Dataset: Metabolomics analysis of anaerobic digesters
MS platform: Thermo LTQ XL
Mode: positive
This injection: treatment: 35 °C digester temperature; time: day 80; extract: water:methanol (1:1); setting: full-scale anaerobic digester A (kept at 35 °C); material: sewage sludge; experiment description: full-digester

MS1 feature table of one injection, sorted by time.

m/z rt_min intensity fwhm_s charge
81.044 2.70 8.2e3 19 -
300.201 2.72 7.9e4 86 -
268.108 2.73 1.2e4 17 -
254.112 2.73 8.7e3 23 -
118.086 2.73 7.7e3 11 -
64.015 2.75 3.7e5 6 1
136.061 2.75 3.1e5 5 -
253.106 2.75 2.8e4 27 -
141.065 2.75 7.8e3 8 -
96.921 2.76 9.6e3 8 -
145.097 2.78 1.0e5 36 -
537.214 2.78 9.0e3 19 -
114.091 2.78 8.8e3 7 -
253.112 2.79 2.5e5 33 -
59.060 2.79 1.9e5 9 -
144.982 2.79 6.7e4 51 -
128.070 2.79 2.2e4 34 -
286.118 2.79 1.8e4 8 -
391.284 2.79 7.8e3 13 -
268.096 2.81 1.3e4 11 -
252.096 2.81 1.0e4 22 -
287.116 2.83 4.5e4 32 -
96.921 2.83 1.2e4 20 -
166.974 2.83 8.7e3 16 -
88.075 2.84 2.7e5 8 -
252.103 2.84 2.3e4 12 -
130.086 2.86 1.1e4 6 -
59.060 2.87 1.8e5 4 -
252.120 2.87 1.2e4 22 -
252.098 2.87 9.3e3 21 -
148.096 2.89 4.6e4 41 -
136.061 2.90 3.3e5 11 -
252.115 2.90 2.1e4 26 -
69.044 2.92 9.5e4 10 -
128.071 2.92 1.3e4 8 -
81.987 2.93 2.5e4 16 -
198.922 2.93 7.3e3 22 -
59.060 2.95 1.9e5 13 -
321.130 2.95 9.4e3 28 -
358.367 2.95 7.5e3 16 -
252.115 2.96 1.3e4 17 -
80.993 2.98 7.5e3 21 -
388.254 3.00 1.5e4 9 -
318.300 3.00 1.3e4 10 -
475.324 3.00 9.7e3 36 -
64.015 3.01 3.1e5 6 -
301.204 3.01 1.0e4 12 -
179.972 3.03 1.3e4 5 -
196.027 3.03 8.6e3 30 -
136.061 3.04 3.1e5 5 -
269.100 3.04 1.4e4 32 -
130.086 3.04 8.0e3 29 -
268.097 3.06 1.5e4 25 -
88.075 3.09 3.0e5 15 -
268.109 3.09 1.6e4 25 -
286.120 3.09 1.5e4 19 -
397.294 3.09 8.4e3 60 -
370.331 3.10 7.5e3 12 -
136.061 3.12 2.7e5 7 -
287.116 3.12 4.8e4 21 1
252.102 3.12 9.9e3 5 -
60.044 3.13 3.1e5 12 -
141.065 3.13 1.1e4 4 -
273.084 3.13 7.5e3 23 -
283.174 3.17 2.9e4 45 -
69.044 3.20 1.8e5 15 -
162.946 3.20 1.6e4 47 -
268.110 3.20 1.4e4 11 -
142.016 3.21 5.6e4 62 -
139.049 3.21 1.5e4 9 -
96.921 3.21 8.6e3 11 -
268.111 3.21 7.8e3 16 -
213.053 3.23 1.2e4 24 -
157.993 3.23 8.9e3 34 -
73.039 3.23 7.3e3 35 -
268.097 3.27 1.4e4 15 -
89.079 3.27 8.6e3 15 -
59.060 3.30 1.8e5 9 -
81.044 3.30 8.6e3 15 -
105.042 3.32 8.5e3 25 -
286.106 3.32 8.1e3 10 -
60.044 3.34 2.9e5 7 -
175.001 3.34 2.6e4 31 -
224.114 3.35 9.6e3 41 -
184.928 3.35 7.3e3 27 -
272.100 3.37 1.0e4 25 -
60.044 3.38 2.8e5 4 -
154.086 3.38 7.4e3 11 -
136.061 3.40 3.3e5 6 -
287.116 3.40 5.1e4 14 -
69.044 3.41 1.9e5 5 -
111.066 3.41 2.5e4 45 -
60.044 3.43 2.8e5 7 -
65.019 3.44 7.3e3 15 -
142.097 3.46 1.3e4 4 -
69.044 3.48 2.0e5 10 -
138.042 3.49 1.6e4 41 -
105.042 3.49 1.5e4 6 -
152.959 3.49 7.6e3 7 -
88.075 3.51 3.7e5 13 -
60.044 3.51 3.4e5 6 -
83.060 3.51 3.3e4 83 -
123.092 3.51 9.9e3 8 -
503.376 3.51 7.7e3 32 -
287.116 3.52 4.8e4 10 -
163.017 3.52 2.2e4 47 -
394.352 3.52 1.1e4 12 -
291.048 3.57 2.2e4 51 -
60.044 3.58 2.9e5 7 -
254.096 3.58 8.8e3 21 -
143.081 3.60 9.4e3 28 -
168.068 3.60 8.3e3 4 -
74.096 3.61 4.6e4 73 -
286.108 3.65 1.0e4 6 -
64.016 3.65 9.9e3 13 -
286.119 3.66 1.6e4 6 -
287.116 3.68 4.5e4 10 -
203.138 3.68 1.1e4 20 -
350.326 3.68 8.6e3 136 -
168.932 3.68 8.3e3 5 -
60.044 3.69 3.3e5 6 -
69.044 3.69 2.1e5 11 -
59.060 3.69 1.9e5 7 -
231.170 3.69 1.5e4 44 -
123.092 3.69 8.6e3 8 -
269.100 3.69 7.6e3 16 -
263.009 3.72 1.1e4 29 -
60.044 3.74 2.9e5 6 -
253.093 3.77 7.9e4 53 -
154.086 3.80 7.7e3 56 -
225.054 3.82 5.2e4 119 -
199.038 3.82 8.7e3 8 -
151.096 3.86 1.4e4 35 -
287.116 3.88 4.4e4 13 -
81.044 3.88 8.2e3 11 -
137.043 3.90 2.1e4 8 -
112.050 3.90 8.0e3 25 -
242.080 3.91 3.3e4 116 -
141.032 3.93 8.0e3 64 -
259.106 3.94 1.4e4 8 -
165.113 3.96 8.3e3 20 -
286.119 3.97 1.5e4 9 -
327.201 3.99 1.1e4 60 -
81.987 4.04 2.5e4 67 -
73.039 4.04 7.7e3 20 -
69.044 4.05 1.7e5 14 -
105.042 4.07 1.4e4 13 -
99.055 4.07 8.1e3 22 -
81.044 4.10 7.4e3 19 -
64.015 4.11 3.6e5 5 -
377.145 4.11 3.0e4 51 -
59.060 4.13 1.8e5 19 -
126.066 4.13 1.1e4 8 -
172.133 4.13 8.0e3 14 -
64.015 4.16 3.2e5 4 -
399.259 4.16 1.5e4 15 -
365.157 4.16 1.2e4 8 -
268.099 4.16 8.8e3 9 -
60.044 4.18 3.4e5 6 -
59.060 4.18 2.0e5 5 -
64.015 4.19 3.7e5 5 -
89.079 4.22 7.9e3 11 -
558.435 4.22 7.8e3 21 -
344.227 4.26 6.3e4 77 1
96.921 4.26 8.0e3 18 -
136.061 4.29 3.6e5 19 -
60.044 4.29 3.3e5 8 -
81.987 4.29 2.4e4 6 -
59.060 4.30 2.0e5 8 -
142.016 4.30 5.1e4 77 -
105.042 4.30 8.6e3 5 -
69.044 4.32 1.8e5 15 1
164.037 4.32 1.9e4 28 -
151.096 4.33 1.6e4 30 -
113.071 4.35 8.2e3 5 -
81.044 4.38 8.4e3 10 -
177.032 4.40 3.0e4 35 -
454.348 4.40 1.3e4 11 -
268.097 4.40 9.8e3 22 -
118.086 4.40 8.2e3 6 -
269.088 4.41 1.7e5 73 -
159.043 4.41 8.9e4 173 -
288.116 4.41 8.9e3 21 -
226.180 4.43 2.1e4 24 -
251.069 4.43 9.1e3 30 -
198.922 4.43 8.5e3 39 -
168.933 4.43 8.2e3 13 -
88.075 4.44 3.6e5 21 -
60.044 4.44 2.8e5 7 -
244.190 4.44 6.9e4 17 -
152.959 4.46 1.9e4 7 -
104.992 4.46 8.1e3 16 -
230.175 4.47 1.2e4 9 -
300.052 4.47 9.9e3 91 -
111.066 4.49 4.1e4 75 -
137.043 4.49 1.0e4 17 -
69.044 4.50 1.9e5 7 1
199.180 4.50 1.2e4 122 -
164.110 4.52 1.2e5 95 -
230.248 4.52 8.2e3 6 -
